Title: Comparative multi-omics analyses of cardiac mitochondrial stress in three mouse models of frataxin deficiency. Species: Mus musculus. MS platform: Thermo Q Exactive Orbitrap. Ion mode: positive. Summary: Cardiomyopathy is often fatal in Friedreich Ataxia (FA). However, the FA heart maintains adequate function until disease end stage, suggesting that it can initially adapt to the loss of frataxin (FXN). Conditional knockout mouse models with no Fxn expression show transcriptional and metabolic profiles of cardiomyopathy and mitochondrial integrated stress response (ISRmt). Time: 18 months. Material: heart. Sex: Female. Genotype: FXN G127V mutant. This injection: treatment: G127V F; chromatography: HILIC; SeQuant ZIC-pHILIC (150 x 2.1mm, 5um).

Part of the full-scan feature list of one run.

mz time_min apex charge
324.238 2.02 5.0e5 1
584.357 2.07 4.7e5 2
534.349 2.09 4.3e5 1
309.227 2.11 5.3e6 1
326.254 2.11 3.2e6 1
331.209 2.11 1.7e6 1
171.149 2.11 1.5e6 -
354.285 2.11 8.5e5 1
490.322 2.11 5.8e5 1
83.060 2.13 6.9e6 -
81.045 2.13 2.0e6 -
446.296 2.13 7.3e5 -
736.433 2.13 6.3e5 1
562.344 2.13 5.2e5 2
606.370 2.13 4.7e5 -
251.185 2.15 9.9e6 1
273.167 2.15 2.1e6 1
692.407 2.15 1.0e6 1
296.243 2.15 9.4e5 1
268.212 2.15 6.4e5 1
652.412 2.15 5.3e5 1
402.270 2.15 4.2e5 1
648.380 2.17 1.3e6 1
608.386 2.17 9.0e5 1
399.246 2.17 8.1e5 2
421.260 2.17 6.1e5 2
377.233 2.17 5.8e5 2
540.331 2.17 4.6e5 2
604.354 2.21 1.6e6 1
564.359 2.21 1.5e6 1
524.371 2.21 5.5e5 1
520.333 2.24 2.6e6 1
560.328 2.24 1.7e6 1
83.060 2.26 6.2e6 -
476.307 2.26 3.7e6 1
516.302 2.26 1.6e6 1
432.280 2.28 4.5e6 1
193.144 2.32 1.5e6 1
210.170 2.32 4.6e5 1
83.060 2.34 6.0e6 -
388.254 2.34 5.6e6 1
472.276 2.34 1.0e6 1
215.126 2.34 4.9e5 1
428.249 2.36 6.4e5 1
344.228 2.39 5.4e6 1
327.201 2.39 8.4e5 1
372.259 2.39 6.9e5 1
349.183 2.39 6.1e5 1
114.091 2.45 9.4e5 -
83.060 2.47 5.0e6 -
300.202 2.47 3.5e6 1
283.175 2.47 1.5e6 1
328.233 2.47 1.1e6 1
305.157 2.47 8.5e5 1
88.076 2.50 1.9e6 -
162.091 2.50 4.2e5 1
239.149 2.56 2.4e6 1
256.175 2.56 1.8e6 1
284.207 2.56 1.5e6 1
261.131 2.56 7.8e5 1
88.076 2.58 1.1e7 1
192.160 2.60 3.5e6 1
171.149 2.65 1.4e6 -
114.091 2.65 9.8e5 -
181.028 2.69 6.4e5 -
114.066 2.71 5.8e6 -
195.123 2.71 4.6e6 1
240.181 2.71 2.7e6 1
217.105 2.71 1.5e6 1
212.149 2.71 8.6e5 1
218.212 2.71 4.2e5 1
138.091 2.78 4.6e5 1
226.084 2.80 6.4e5 1
198.053 2.80 6.3e5 1
239.079 2.82 7.5e5 1
146.081 2.93 6.7e5 1
151.097 2.95 1.6e6 1
288.217 2.95 1.2e6 1
168.123 2.95 6.5e5 -
244.191 2.95 5.5e5 -
173.079 2.95 4.7e5 -
90.055 3.00 4.8e6 1
247.167 3.00 3.2e6 1
124.087 3.00 9.7e5 1
330.228 3.00 6.3e5 1
332.243 3.00 5.3e5 1
171.149 3.04 1.5e6 -
171.149 3.18 1.5e6 -
298.097 3.18 6.7e5 1
81.045 3.31 2.1e6 -
260.186 3.35 9.4e5 -
338.051 3.35 4.6e5 1
146.081 3.42 6.7e6 -
114.066 3.42 5.7e6 -
81.045 3.48 1.9e6 -
123.055 3.57 2.2e7 1
176.092 3.57 1.6e6 -
114.091 3.57 8.6e5 -
158.081 3.59 3.0e6 1
146.081 3.63 1.0e7 1
153.066 3.63 8.4e5 -
118.086 3.65 8.1e5 -
147.085 3.65 6.8e5 1
171.149 3.74 1.5e6 -
114.091 3.79 8.3e5 -
83.060 3.85 4.3e6 -
136.062 4.05 1.1e6 -
176.092 4.07 4.1e6 -
81.045 4.07 2.1e6 -
176.092 4.32 8.6e6 -
158.081 4.32 4.2e6 1
176.092 4.41 8.4e6 1
81.045 4.47 1.7e6 -
246.170 4.51 1.3e6 -
247.167 4.60 1.6e6 1
134.081 4.65 5.8e6 -
114.091 4.69 8.2e5 -
134.081 4.78 8.6e6 1
116.071 4.78 5.2e5 1
130.159 4.82 2.1e6 1
244.154 4.84 7.5e5 -
81.045 4.87 1.9e6 -
257.100 4.95 6.9e5 1
114.091 4.98 8.0e5 -
240.102 5.02 3.2e6 1
126.022 5.02 7.3e5 -
225.127 5.02 4.6e5 1
208.100 5.04 2.1e7 1
230.082 5.04 1.7e6 1
83.060 5.13 5.5e6 -
150.113 5.13 5.3e6 1
165.051 5.17 1.1e6 1
114.091 5.17 9.1e5 -
171.149 5.21 1.5e6 -
232.154 5.23 2.9e7 1
83.060 5.23 6.1e6 -
160.133 5.27 2.1e6 1
95.060 5.27 6.2e5 -
82.053 5.29 4.7e5 -
83.060 5.31 6.4e6 -
268.104 5.36 1.0e8 1
269.101 5.36 1.1e6 -
290.086 5.36 6.2e5 1
350.095 5.36 4.6e5 1
114.091 5.38 8.1e5 -
186.074 5.40 6.6e5 1
268.116 5.40 5.1e5 -
279.155 5.42 5.2e5 1
95.060 5.46 7.7e5 -
124.087 5.46 4.9e5 -
83.060 5.48 7.6e6 -
81.045 5.48 2.1e6 -
118.086 5.48 1.7e6 1
230.139 5.48 7.4e5 1
105.042 5.48 5.6e5 1
82.053 5.48 5.1e5 -
136.062 5.56 1.2e7 1
276.181 5.56 1.6e6 1
180.138 5.59 6.6e5 -
236.165 5.72 7.5e5 1
81.045 5.76 1.9e6 -
172.119 5.76 1.1e6 1
95.060 5.76 7.2e5 -
114.066 5.78 2.8e7 1
227.125 5.78 2.9e6 1
136.048 5.78 1.2e6 1
115.070 5.82 1.3e6 1
210.134 5.85 1.4e6 1
165.051 5.91 1.8e6 -
124.087 5.91 4.8e5 -
218.139 6.02 3.0e7 1
146.118 6.02 1.4e7 1
147.121 6.02 1.0e6 1
138.055 6.04 1.1e6 1
114.091 6.04 7.9e5 -
216.171 6.04 6.8e5 1
158.118 6.06 6.5e6 1
241.155 6.12 8.0e6 1
114.091 6.12 7.8e5 -
95.060 6.12 6.1e5 -
165.051 6.15 1.8e6 -
229.155 6.21 1.4e8 1
83.060 6.21 6.5e6 -
457.302 6.21 1.9e6 1
165.051 6.21 1.8e6 -
122.081 6.21 1.8e6 -
230.152 6.21 1.1e6 -
251.137 6.23 2.3e6 1
171.149 6.23 1.4e6 -
318.191 6.25 6.2e5 1
232.154 6.25 4.4e5 1
137.046 6.33 1.3e7 -
83.060 6.33 5.6e6 -
171.149 6.33 1.5e6 -
276.181 6.33 5.6e5 1
83.060 6.40 5.4e6 -
159.028 6.40 3.4e6 1
200.054 6.40 8.5e5 1
138.049 6.40 7.2e5 -
95.060 6.44 6.4e5 -
184.057 6.46 6.4e5 1
144.102 6.51 4.9e6 -
241.061 6.55 8.7e5 1
203.063 6.55 7.0e5 -
200.034 6.57 1.4e6 1
174.160 6.57 9.3e5 1
225.083 6.57 4.5e5 -
144.102 6.64 2.5e7 1
202.155 6.64 2.2e6 1
83.060 6.66 4.1e6 -
145.105 6.70 2.0e6 1
166.086 6.72 1.5e7 1
76.076 6.72 4.7e6 -
262.165 6.74 6.2e6 1
114.066 6.74 4.8e6 -
219.170 6.74 2.6e6 1
136.062 6.74 1.6e6 -
120.081 6.79 5.1e6 1
151.144 6.83 2.0e7 1
76.076 6.83 7.0e6 1
152.148 6.83 1.2e6 1
165.051 6.85 2.6e6 -
215.139 6.85 5.0e5 1
114.066 6.91 4.7e6 -
279.191 6.91 6.7e5 1
204.133 6.95 3.2e6 -
86.096 6.95 1.4e6 -
114.091 6.95 9.4e5 -
85.028 6.95 7.9e5 -
145.050 6.95 7.0e5 -
204.123 6.99 4.2e8 1
407.239 6.99 9.5e6 1
226.105 6.99 4.7e6 1
205.121 6.99 1.4e6 -
432.271 6.99 5.5e5 1
132.102 7.02 1.7e7 1
83.060 7.02 7.0e6 -
85.028 7.02 7.7e5 -
173.128 7.02 5.1e5 -
140.002 7.04 6.3e5 -
204.142 7.04 6.3e5 -
193.155 7.08 5.8e5 -
114.066 7.10 5.4e6 -
321.202 7.10 3.3e6 1
81.045 7.10 1.6e6 1
182.048 7.10 1.1e6 -
118.081 7.10 4.9e5 -
114.091 7.12 9.2e5 -
196.133 7.16 7.9e5 1
118.082 7.16 7.6e5 -
118.091 7.16 6.9e5 1
140.068 7.18 3.5e6 1
235.165 7.18 1.1e6 1
118.086 7.20 1.1e8 1
176.140 7.20 6.0e6 1
269.088 7.20 5.5e6 1
240.159 7.20 2.6e6 1
257.147 7.20 1.8e6 1
332.097 7.20 8.0e5 1
357.239 7.20 6.0e5 1
137.046 7.22 1.4e7 1
220.118 7.22 7.4e6 1
291.070 7.22 4.6e6 1
242.100 7.22 1.1e6 1
559.151 7.22 5.3e5 1
307.044 7.22 4.6e5 1
537.169 7.22 4.2e5 1
299.092 7.22 4.2e5 1
218.139 7.24 1.2e7 1
248.149 7.35 5.6e7 1
155.054 7.37 5.4e5 -
176.128 7.45 6.8e6 1
222.005 7.54 7.3e5 -
138.055 7.56 7.6e6 1
95.060 7.56 5.8e5 -
166.086 7.65 2.8e6 1
141.066 7.67 4.5e5 1
83.060 7.71 4.7e6 -
244.093 7.73 3.0e6 1
188.071 7.73 2.1e6 1
194.103 7.73 6.1e5 1
205.097 7.75 3.3e6 1
112.051 7.78 2.0e6 1
487.179 7.78 5.6e5 1
302.146 7.78 4.7e5 1
150.059 7.80 1.9e7 1
133.032 7.80 2.2e6 1
266.075 7.80 2.2e6 1
151.062 7.80 1.1e6 1
246.095 7.82 1.1e6 1
122.081 7.84 2.3e6 -
104.053 7.84 5.3e5 -
224.113 7.86 4.4e5 1
83.060 7.94 4.2e6 -
74.096 7.99 6.0e5 1
104.071 8.01 2.3e6 1
196.097 8.03 1.1e6 1
104.071 8.07 2.4e6 1
130.086 8.13 2.5e6 1
148.097 8.13 1.1e6 1
176.128 8.13 7.3e5 1
88.112 8.13 6.2e5 -
146.165 8.23 5.4e5 -
194.118 8.23 4.5e5 -
184.064 8.27 1.1e6 1
257.074 8.27 4.4e5 1
122.081 8.29 2.3e6 -
118.086 8.35 1.1e7 1
241.155 8.35 7.0e6 1
170.093 8.35 4.8e6 1
136.062 8.35 1.5e6 -
72.081 8.35 5.9e5 -
160.097 8.38 3.7e6 1
117.074 8.38 3.2e6 1
124.087 8.38 7.6e5 1
116.071 8.40 5.7e7 1
104.107 8.40 6.2e6 -
205.118 8.40 5.8e5 1
255.065 8.42 1.0e6 1
70.065 8.42 6.1e5 1
167.049 8.42 4.8e5 1
306.081 8.44 7.7e5 1
239.088 8.44 5.3e5 1
168.102 8.46 6.2e5 1
136.062 8.54 1.3e6 -
141.066 8.54 6.7e5 -
167.049 8.54 5.3e5 -
229.146 8.56 6.9e5 -
104.107 8.58 2.7e7 1
229.155 8.60 1.1e8 1
165.051 8.60 4.1e6 -
241.050 8.60 1.7e6 1
251.137 8.60 8.1e5 1
230.152 8.60 8.0e5 -
141.066 8.60 7.3e5 1
222.055 8.62 5.0e6 1
206.078 8.62 2.3e6 1
200.023 8.62 7.2e5 1
190.144 8.62 5.5e5 1
123.055 8.64 1.8e6 -
225.030 8.64 6.4e5 -
167.049 8.64 6.1e5 -
225.072 8.64 5.8e5 1
162.113 8.66 3.4e7 -
181.029 8.66 8.3e6 1
140.002 8.68 7.9e5 1
166.052 8.68 4.2e5 -
160.128 8.78 7.8e5 -
83.060 8.80 5.7e6 1
301.107 8.80 8.5e5 -
162.113 8.83 2.7e8 1
321.238 8.85 2.7e6 1
184.095 8.85 2.3e6 1
123.085 8.85 1.4e6 -
319.259 8.85 5.3e5 1
161.130 8.85 4.9e5 -
160.133 8.87 1.6e8 1
323.218 8.87 2.1e6 1
265.212 8.89 3.0e6 1
162.120 8.89 2.1e6 -
163.110 8.89 1.0e6 -
162.118 8.91 2.1e6 -
164.119 8.91 4.5e5 -
104.107 8.95 6.2e7 1
146.118 8.95 9.6e6 1
105.110 8.95 3.6e6 1
182.081 8.97 2.2e6 1
325.146 8.97 6.0e5 -
226.054 9.01 8.7e5 -
124.076 9.01 8.3e5 -
122.087 9.03 1.6e6 -
122.074 9.03 8.4e5 -
122.090 9.03 6.5e5 -
281.102 9.03 5.3e5 1
104.071 9.05 1.1e7 1
261.076 9.05 3.3e6 1
204.072 9.05 2.5e6 1
341.123 9.05 2.0e6 -
118.086 9.05 1.6e6 -
265.125 9.05 1.3e6 1
144.102 9.05 8.2e5 -
302.052 9.05 5.9e5 -
317.079 9.05 5.2e5 -
122.081 9.07 4.2e8 1
220.049 9.07 1.9e6 1
136.062 9.07 1.8e6 -
123.084 9.09 2.0e7 1
144.063 9.09 5.4e5 -
251.141 9.11 1.8e6 1
333.169 9.11 1.7e6 1
242.031 9.11 6.7e5 1
245.098 9.11 4.5e5 -
250.145 9.11 4.4e5 1
212.095 9.13 6.0e6 1
122.085 9.13 2.7e6 1
139.018 9.13 4.8e5 -
357.213 9.15 6.4e6 1
180.045 9.15 4.2e5 -
118.086 9.17 2.8e6 1
126.103 9.17 1.3e6 -
